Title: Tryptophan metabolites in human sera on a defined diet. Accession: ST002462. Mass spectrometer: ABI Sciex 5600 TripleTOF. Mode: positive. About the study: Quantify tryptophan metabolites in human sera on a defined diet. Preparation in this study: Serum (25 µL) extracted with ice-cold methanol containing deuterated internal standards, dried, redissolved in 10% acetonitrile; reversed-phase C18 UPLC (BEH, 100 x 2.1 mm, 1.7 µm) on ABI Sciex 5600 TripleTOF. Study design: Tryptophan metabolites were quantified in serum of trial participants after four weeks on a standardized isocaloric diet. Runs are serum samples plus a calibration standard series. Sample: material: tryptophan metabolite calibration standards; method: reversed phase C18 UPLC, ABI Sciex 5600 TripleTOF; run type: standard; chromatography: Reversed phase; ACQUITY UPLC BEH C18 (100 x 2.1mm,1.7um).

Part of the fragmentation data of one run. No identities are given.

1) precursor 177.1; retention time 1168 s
(55.9,1000)
(56.9,222)
(65.0,46)
(71.9,241)
(72.9,914)
(79.0,34)
(89.9,90)
(90.9,118)
(94.9,111)
(96.9,790)
(100.9,95)
(116.9,154)
(117.9,494)
(128.9,32)
(135.9,177)
(149.0,93)
(158.9,72)

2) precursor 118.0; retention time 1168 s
(54.9,30)
(55.9,372)
(58.0,333)
(59.0,35)
(59.9,219)
(71.9,292)
(72.9,1000)
(76.9,140)
(89.9,134)
(118.0,179)

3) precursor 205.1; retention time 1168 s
(55.9,1000)
(56.9,404)
(56.9,101)
(72.9,457)
(77.0,235)
(145.8,323)

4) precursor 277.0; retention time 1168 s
(55.9,125)
(55.9,375)
(72.9,1000)
(105.0,686)
(127.8,189)

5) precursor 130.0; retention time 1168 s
(55.9,816)
(56.0,377)
(56.0,251)
(57.9,255)
(59.9,130)
(59.9,130)
(61.0,328)
(61.0,131)
(71.0,106)
(72.9,824)
(84.0,1000)
(84.0,231)
(88.9,79)
(89.9,239)
(100.9,169)

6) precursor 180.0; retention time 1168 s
(55.9,171)
(77.0,402)
(119.0,1000)
(120.9,252)

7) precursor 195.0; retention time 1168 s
(55.0,209)
(55.9,1000)
(71.9,716)
(77.0,618)
(95.0,412)
(102.9,143)
(165.0,362)
(195.0,590)

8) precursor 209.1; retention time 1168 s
(71.9,56)
(72.9,317)
(132.8,1000)
(149.8,672)
(150.9,308)
(160.8,131)
(167.8,461)
(172.8,39)
(177.8,515)
(178.8,39)
(190.8,574)
(209.1,128)

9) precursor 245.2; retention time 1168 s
(55.9,681)
(72.9,1000)

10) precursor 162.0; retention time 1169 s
(55.9,583)
(57.9,297)
(63.0,1000)
(71.9,382)
(72.9,205)
(74.9,52)
(81.0,108)
(89.9,398)
(98.9,388)
(104.0,245)

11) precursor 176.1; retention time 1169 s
(55.9,1000)
(56.9,360)
(61.0,44)
(71.9,189)
(72.9,480)
(73.0,48)
(83.9,192)
(89.9,132)
(90.9,120)
(90.9,107)
(93.9,54)
(100.9,56)
(115.9,60)
(116.9,91)
(117.9,394)

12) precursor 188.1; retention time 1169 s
(55.9,565)
(56.9,856)
(57.9,52)
(59.9,160)
(70.9,58)
(72.9,117)
(93.0,696)
(100.9,207)
(101.9,208)
(102.9,105)
(106.0,71)
(129.8,157)
(145.9,249)
(146.9,1000)
(170.0,90)
(188.0,565)
(188.0,377)
(188.0,283)
